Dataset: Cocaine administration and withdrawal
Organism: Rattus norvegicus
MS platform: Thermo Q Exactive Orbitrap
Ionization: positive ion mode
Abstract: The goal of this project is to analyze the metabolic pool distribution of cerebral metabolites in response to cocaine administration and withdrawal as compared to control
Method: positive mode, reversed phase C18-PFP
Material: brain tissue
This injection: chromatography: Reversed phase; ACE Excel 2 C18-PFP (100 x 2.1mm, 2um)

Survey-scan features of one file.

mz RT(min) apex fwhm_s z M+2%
433.7 1.31 4.0e4 2 1 12
385.2 1.31 3.1e4 2 - -
428.9 1.32 1.5e5 2 - -
488.0 1.32 1.1e5 2 - -
261.8 1.32 8.8e4 2 - -
240.2 1.32 6.0e4 2 - -
917.6 1.32 5.3e4 1 - -
749.4 1.32 4.6e4 2 - -
113.2 1.32 4.6e4 2 - -
329.4 1.32 3.3e4 3 - -
425.8 1.33 5.4e4 2 - -
607.5 1.33 4.6e4 2 1 -
371.9 1.33 3.2e4 3 - -
269.2 1.33 6.7e4 2 - -
238.2 1.33 4.8e4 3 - -
364.1 1.34 4.7e4 5 - -
203.2 1.34 3.9e4 3 - -
326.1 1.35 1.1e5 2 1 -
206.2 1.35 8.3e4 2 - -
400.0 1.35 5.6e4 2 1 -
201.2 1.35 5.1e4 13 - -
278.1 1.36 9.1e4 2 - -
361.1 1.36 1.2e5 2 1 16
255.4 1.36 8.1e4 1 - -
510.1 1.36 5.6e4 1 1 21
150.2 1.36 4.7e4 4 - -
314.2 1.36 3.3e4 2 - -
180.1 1.37 9.0e4 11 - -
353.7 1.37 7.1e4 2 1 -
293.6 1.37 4.6e4 3 - -
408.1 1.37 4.2e4 3 - -
141.2 1.37 4.0e4 6 - -
530.3 1.37 4.0e4 2 1 -
322.0 1.37 4.0e4 4 - -
440.1 1.37 3.8e4 2 1 -
310.3 1.37 3.2e4 2 - -
383.1 1.37 7.4e4 2 1 -
101.1 1.37 5.8e4 2 - -
331.0 1.37 4.4e4 2 - -
258.1 1.38 6.8e4 2 - -
218.1 1.38 5.8e4 2 - -
401.8 1.38 5.1e4 2 1 -
311.2 1.38 4.5e4 3 - -
323.0 1.38 3.7e4 4 - -
226.2 1.38 3.5e4 2 - -
369.7 1.38 3.0e4 2 - -
353.0 1.38 2.9e4 2 - -
357.2 1.39 4.9e4 2 1 -
322.6 1.39 3.8e4 2 - -
485.8 1.39 3.4e4 2 - -
221.2 1.39 3.1e4 4 - -
306.0 1.39 3.0e4 6 - -
259.1 1.40 8.0e4 2 - -
305.3 1.40 4.6e4 5 - -
307.3 1.40 3.0e4 3 - -
260.2 1.41 1.4e5 2 1 -
164.1 1.41 1.2e5 2 1 -
208.1 1.41 4.8e4 2 - -
210.0 1.41 4.1e4 4 - -
397.0 1.41 3.2e4 2 1 -
152.1 1.41 1.2e5 2 - -
288.9 1.41 5.1e4 5 - -
343.1 1.41 3.5e4 2 - -
359.9 1.41 3.4e4 2 - -
135.1 1.42 1.5e5 2 - -
175.2 1.42 9.9e4 2 - -
190.2 1.42 3.8e4 2 - -
176.2 1.43 5.5e4 2 - -
211.0 1.43 4.7e4 2 - -
247.1 1.43 4.2e4 2 - -
219.1 1.43 3.9e4 2 - -
406.9 1.45 7.7e4 3 - -
511.8 1.45 6.2e4 3 - -
294.0 1.45 5.0e4 2 - -
237.2 1.45 4.3e4 2 - -
446.2 1.45 4.0e4 2 - -
245.0 1.45 3.8e4 3 - -
700.1 1.45 3.4e4 2 - -
192.0 1.46 1.0e5 2 - -
341.5 1.46 4.5e4 2 - -
333.8 1.46 4.5e4 2 1 -
389.8 1.46 4.4e4 2 - -
342.2 1.46 3.7e4 3 - -
406.2 1.46 3.6e4 2 - -
251.2 1.46 3.3e4 3 - -
288.3 1.47 4.4e4 2 - -
235.1 1.47 3.2e4 5 - -
162.0 1.47 4.6e4 2 - -
819.5 1.48 1.4e5 1 - -
566.8 1.48 7.8e4 1 1 -
152.2 1.48 5.7e4 2 - -
440.0 1.48 3.1e4 2 - -
176.2 1.49 8.5e4 2 - -
329.0 1.49 7.8e4 2 1 -
215.2 1.49 3.6e4 1 - -
981.7 1.49 3.1e4 1 1 -
138.2 1.49 1.0e5 2 - -
431.2 1.49 5.5e4 4 1 -
689.9 1.49 3.2e4 3 - -
698.6 1.50 1.0e5 2 - -
